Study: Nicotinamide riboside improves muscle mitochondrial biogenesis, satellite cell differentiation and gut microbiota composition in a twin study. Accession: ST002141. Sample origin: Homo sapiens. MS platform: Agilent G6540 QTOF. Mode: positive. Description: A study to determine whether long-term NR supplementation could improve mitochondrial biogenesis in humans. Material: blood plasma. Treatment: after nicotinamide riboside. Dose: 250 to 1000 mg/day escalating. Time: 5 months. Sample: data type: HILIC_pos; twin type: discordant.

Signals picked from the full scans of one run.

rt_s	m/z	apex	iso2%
5	89.060	4.5e2	-
7	195.185	6.6e2	-
7	350.291	5.4e2	-
7	256.176	5.3e2	-
8	484.402	4.2e2	-
8	298.047	4.4e2	-
8	364.304	4.0e2	-
9	251.186	5.5e2	-
9	209.160	4.5e2	-
9	422.347	4.4e2	-
9	183.146	3.7e2	-
10	126.110	4.7e2	-
10	283.175	6.8e2	-
10	394.316	4.7e2	-
11	199.131	1.0e3	-
11	256.264	6.3e2	-
11	152.118	5.3e2	-
11	206.192	5.0e2	-
11	211.143	4.5e2	-
12	156.136	4.4e2	-
12	243.209	6.1e2	-
12	392.343	5.4e2	-
12	156.109	5.0e2	-
12	111.055	5.0e2	-
12	288.228	4.5e2	-
12	144.137	4.3e2	-
12	227.210	4.0e2	-
13	237.230	6.8e2	-
13	169.133	5.2e2	-
13	327.200	4.1e2	-
13	223.179	3.9e2	-
13	185.164	5.1e2	-
13	100.111	5.1e2	-
14	453.343	4.0e2	-
14	572.461	4.0e2	-
15	243.134	7.3e2	-
15	142.122	4.8e2	-
15	224.128	6.5e2	-
15	209.166	5.3e2	-
15	223.216	5.2e2	-
15	240.198	5.0e2	-
15	388.255	4.0e2	-
16	226.121	6.2e2	-
16	372.347	4.6e2	-
16	566.569	3.8e2	-
16	208.169	7.5e2	-
16	601.470	7.3e2	-
16	213.142	5.9e2	-
16	585.477	5.3e2	-
16	215.175	5.0e2	-
16	167.117	4.4e2	-
16	211.173	4.2e2	-
16	92.934	4.1e2	-
16	484.406	3.9e2	-
16	135.055	3.8e2	-
17	372.273	8.0e2	-
17	428.378	7.0e2	-
17	228.232	4.6e2	-
17	462.320	4.6e2	-
18	199.129	1.0e3	-
18	243.206	8.4e2	-
18	440.356	4.9e2	-
18	182.136	4.8e2	-
18	200.163	4.8e2	-
19	242.221	8.9e2	-
19	139.050	7.6e2	-
19	280.238	7.1e2	-
19	453.347	5.5e2	-
19	454.398	5.2e2	-
19	665.463	4.7e2	-
19	171.101	4.6e2	-
19	341.130	4.3e2	-
19	256.177	4.3e2	-
19	408.332	4.2e2	-
19	563.470	4.2e2	-
19	163.131	4.1e2	-
19	336.320	2.0e3	-
19	239.149	9.8e2	-
19	141.102	5.8e2	-
19	251.185	5.8e2	-
19	156.113	5.8e2	-
19	171.150	4.9e2	-
19	250.176	4.2e2	-
19	356.077	4.0e2	-
20	111.055	4.6e2	-
20	131.164	3.8e2	-
20	484.386	3.8e2	-
21	227.174	1.8e3	-
21	198.185	5.8e2	-
21	126.110	5.0e2	-
21	438.341	3.9e2	-
21	272.234	6.7e2	-
21	422.352	5.8e2	-
21	197.126	5.7e2	-
21	406.199	4.9e2	-
21	230.176	4.7e2	-
22	172.169	5.6e2	-
22	216.195	5.2e2	-
22	142.097	4.9e2	-
22	167.154	4.8e2	-
